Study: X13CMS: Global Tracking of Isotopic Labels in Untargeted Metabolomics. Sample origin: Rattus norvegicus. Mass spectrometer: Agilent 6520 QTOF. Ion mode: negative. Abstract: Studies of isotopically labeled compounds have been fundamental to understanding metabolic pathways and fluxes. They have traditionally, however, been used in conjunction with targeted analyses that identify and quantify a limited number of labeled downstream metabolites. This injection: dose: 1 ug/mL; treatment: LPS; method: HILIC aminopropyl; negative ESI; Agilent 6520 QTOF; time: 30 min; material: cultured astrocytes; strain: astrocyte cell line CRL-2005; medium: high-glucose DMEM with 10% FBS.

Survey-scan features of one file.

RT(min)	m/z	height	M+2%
30.99	215.031	4.9e3	-
31.00	254.958	2.8e3	-
31.05	314.976	2.9e3	-
31.14	143.023	3.7e3	-
31.24	374.989	5.4e3	-
31.24	285.098	3.9e3	-
31.32	256.993	6.0e3	-
31.32	220.994	3.1e3	-
31.33	219.003	3.0e3	-
31.35	332.981	2.6e3	-
31.44	252.968	5.0e3	-
31.46	416.968	2.3e3	-
31.47	187.008	3.9e3	-
31.47	254.953	3.1e3	-
31.47	154.946	2.6e3	-
31.50	173.005	3.3e3	-
31.52	284.029	2.5e3	-
31.55	218.005	8.8e3	-
31.55	343.034	3.9e3	-
31.55	334.965	2.8e3	-
31.57	317.000	3.5e3	-
31.61	381.003	2.7e3	-
31.61	394.977	2.6e3	-
31.63	282.063	2.5e3	-
31.65	359.011	6.7e3	-
31.65	221.055	4.7e3	-
31.66	318.992	5.4e3	-
31.69	95.980	4.1e3	-
31.79	283.027	8.5e3	-
31.79	237.991	5.4e3	-
31.85	143.025	3.4e3	-
31.85	161.010	2.3e3	-
31.86	258.979	3.3e3	-
31.90	173.007	3.0e3	-
31.96	241.014	3.5e3	-
32.22	223.019	3.6e3	-
32.26	160.015	2.7e3	-
32.26	143.023	2.7e3	-
32.29	161.011	2.5e3	-
32.32	267.071	3.6e3	-
32.32	240.962	2.3e3	-
32.46	143.028	3.1e3	-
32.55	333.056	9.1e3	-
32.57	132.981	4.0e3	-
32.69	198.958	2.3e3	-
32.71	100.985	4.4e3	-
32.74	117.003	3.2e3	-
32.76	56.996	5.7e3	-
32.76	134.969	5.0e3	-
32.76	150.942	2.3e3	-
32.77	116.960	4.1e3	-
32.77	274.058	2.7e3	-
32.79	90.971	2.4e3	-
32.79	161.010	2.3e3	-
32.83	96.977	4.6e3	-
32.85	169.985	3.7e3	-
32.88	214.026	9.1e3	-
32.88	230.000	5.0e3	-
32.90	186.023	2.5e3	-
32.93	323.042	8.4e3	-
32.93	339.019	5.3e3	-
32.94	303.034	5.6e3	-
32.94	472.056	3.4e3	-
32.94	456.077	3.2e3	-
32.94	450.068	3.1e3	-
32.98	486.068	7.4e3	-
32.99	508.049	3.2e3	-
33.01	115.003	7.0e3	-
33.01	114.019	2.8e3	-
33.02	244.014	1.0e4	-
33.02	464.080	6.3e3	-
33.04	470.090	7.3e3	-
33.10	293.097	5.4e3	-
33.10	333.051	4.9e3	-
33.12	484.104	7.4e3	-
33.12	103.058	5.2e3	-
33.12	478.093	5.0e3	-
33.16	500.079	9.1e3	-
33.19	506.087	4.0e3	-
33.23	522.062	4.0e3	-
33.27	229.042	3.3e3	-
33.35	202.020	3.8e3	-
33.41	831.127	1.0e4	21
33.41	202.017	4.1e3	-
33.43	184.000	7.5e3	-
33.43	203.023	2.7e3	-
33.43	186.023	2.5e3	-
33.44	847.100	3.7e3	-
33.44	208.018	3.1e3	-
33.44	853.109	2.3e3	-
33.46	795.131	4.1e3	-
33.48	236.990	2.8e3	-
33.48	208.019	2.6e3	-
33.52	154.011	5.4e3	-
33.52	744.094	2.8e3	-
33.54	684.076	6.2e3	-
33.58	562.031	4.1e3	-
33.60	174.990	4.8e3	-
33.60	159.011	3.9e3	-
33.62	195.048	2.4e3	-
